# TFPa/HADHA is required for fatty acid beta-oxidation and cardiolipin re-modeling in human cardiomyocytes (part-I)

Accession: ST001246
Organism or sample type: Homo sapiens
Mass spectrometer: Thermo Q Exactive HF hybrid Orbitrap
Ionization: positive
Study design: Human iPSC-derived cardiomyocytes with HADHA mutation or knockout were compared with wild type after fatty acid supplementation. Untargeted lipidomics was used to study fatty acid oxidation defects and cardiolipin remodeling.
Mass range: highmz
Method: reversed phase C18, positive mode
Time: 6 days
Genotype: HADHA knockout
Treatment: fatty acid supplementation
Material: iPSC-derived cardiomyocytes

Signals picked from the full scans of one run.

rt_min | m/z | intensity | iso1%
6.37 | 1985.921 | 3.9e4 | 94
6.37 | 1942.934 | 3.8e4 | 85
6.37 | 1910.338 | 3.8e4 | -
6.37 | 1542.186 | 3.7e4 | -
6.37 | 1954.432 | 3.7e4 | 118
6.37 | 1976.422 | 3.7e4 | 116
6.38 | 1658.060 | 6.5e4 | -
6.38 | 1508.144 | 3.2e5 | 95
6.38 | 1567.130 | 6.2e4 | 77
6.38 | 1595.107 | 5.7e4 | -
6.38 | 1556.644 | 5.2e4 | 93
6.38 | 1565.642 | 5.0e4 | 93
6.38 | 1966.428 | 4.7e4 | 82
6.38 | 1589.110 | 4.7e4 | 102
6.38 | 1967.925 | 4.4e4 | -
6.38 | 1888.361 | 4.3e4 | 91
6.38 | 1592.637 | 4.3e4 | -
6.38 | 1602.623 | 4.2e4 | 231
6.38 | 1687.090 | 3.9e4 | -
6.38 | 1638.197 | 3.9e4 | 101
6.38 | 1956.927 | 3.7e4 | 126
6.39 | 1532.133 | 1.0e5 | -
6.39 | 1530.124 | 1.9e5 | -
6.39 | 1567.636 | 6.1e4 | -
6.39 | 1968.924 | 5.1e4 | -
6.39 | 1545.132 | 3.7e4 | -
6.40 | 1574.094 | 1.1e5 | 97
6.40 | 1590.111 | 4.5e4 | -
6.40 | 1361.866 | 2.8e5 | 71
6.40 | 1531.129 | 1.9e5 | -
6.40 | 1553.093 | 1.0e5 | 66
6.40 | 1659.065 | 6.6e4 | 94
6.40 | 1544.133 | 4.8e4 | -
6.40 | 1552.099 | 1.1e5 | 94
6.40 | 1339.885 | 3.9e4 | 70
6.40 | 1335.853 | 9.8e4 | -
6.41 | 1336.857 | 7.5e4 | -
6.45 | 1235.745 | 4.1e4 | 59
6.46 | 1475.063 | 4.9e4 | -
6.46 | 1452.079 | 4.4e4 | 89
6.47 | 1408.115 | 5.6e4 | 84
6.47 | 1255.715 | 4.0e4 | -
6.47 | 1568.103 | 4.0e4 | 99
6.47 | 1430.097 | 4.8e4 | 96
6.47 | 1474.060 | 5.7e4 | -
6.48 | 1559.037 | 4.3e4 | 75
6.49 | 1478.093 | 1.3e5 | 96
6.49 | 1456.113 | 1.6e5 | 86
6.49 | 1500.075 | 1.6e5 | 88
6.49 | 1436.138 | 7.6e4 | -
6.49 | 1585.052 | 4.8e4 | 81
6.50 | 1434.130 | 1.8e5 | 87
6.50 | 1233.733 | 6.0e4 | 75
6.50 | 1507.127 | 4.9e4 | -
6.50 | 1584.047 | 4.5e4 | -
6.50 | 1373.868 | 1.2e5 | 79
6.50 | 1526.089 | 1.8e5 | 91
6.51 | 1482.125 | 3.3e5 | 99
6.51 | 1347.852 | 3.1e5 | 71
6.51 | 1504.106 | 2.2e5 | 91
6.51 | 1211.751 | 1.7e5 | 65
6.51 | 1645.172 | 6.3e4 | 123
6.51 | 1594.114 | 6.1e4 | 81
6.51 | 1533.152 | 5.9e4 | 107
6.51 | 1954.011 | 5.1e4 | 79
6.51 | 1533.665 | 4.2e4 | 149
6.51 | 1547.680 | 4.1e4 | -
6.51 | 1663.355 | 2.4e5 | 117
6.51 | 1561.201 | 1.9e5 | -
6.51 | 1587.734 | 1.7e5 | 86
6.51 | 1807.398 | 1.7e5 | -
6.51 | 1576.229 | 1.6e5 | 162
6.51 | 1809.402 | 1.1e5 | -
6.51 | 1572.127 | 1.1e5 | 113
6.51 | 1379.877 | 9.6e4 | 87
6.51 | 1240.420 | 9.3e4 | 166
6.51 | 1574.722 | 8.8e4 | -
6.51 | 1325.869 | 7.6e4 | 71
6.51 | 1511.168 | 7.3e4 | 108
6.51 | 1509.147 | 7.2e4 | -
6.51 | 1575.228 | 6.9e4 | -
6.51 | 1584.714 | 6.5e4 | 88
6.51 | 1964.016 | 5.8e4 | 126
6.51 | 1545.670 | 5.4e4 | 98
6.51 | 1559.176 | 5.1e4 | 66
6.51 | 1523.678 | 4.9e4 | 115
6.51 | 1583.199 | 4.8e4 | -
6.51 | 1269.902 | 4.6e4 | 123
6.51 | 1502.164 | 4.4e4 | 77
6.51 | 1271.912 | 3.7e4 | -
6.51 | 1630.220 | 3.6e4 | -
6.52 | 1211.442 | 1.5e5 | 148
6.52 | 1941.510 | 6.9e4 | -
6.52 | 1942.014 | 6.2e4 | 75
6.52 | 1580.169 | 5.7e4 | 95
6.52 | 1931.021 | 5.6e4 | -
6.52 | 1952.517 | 5.1e4 | -
6.52 | 1581.689 | 4.0e4 | -
6.52 | 1522.172 | 3.8e4 | 104
6.52 | 1565.739 | 3.0e5 | 55
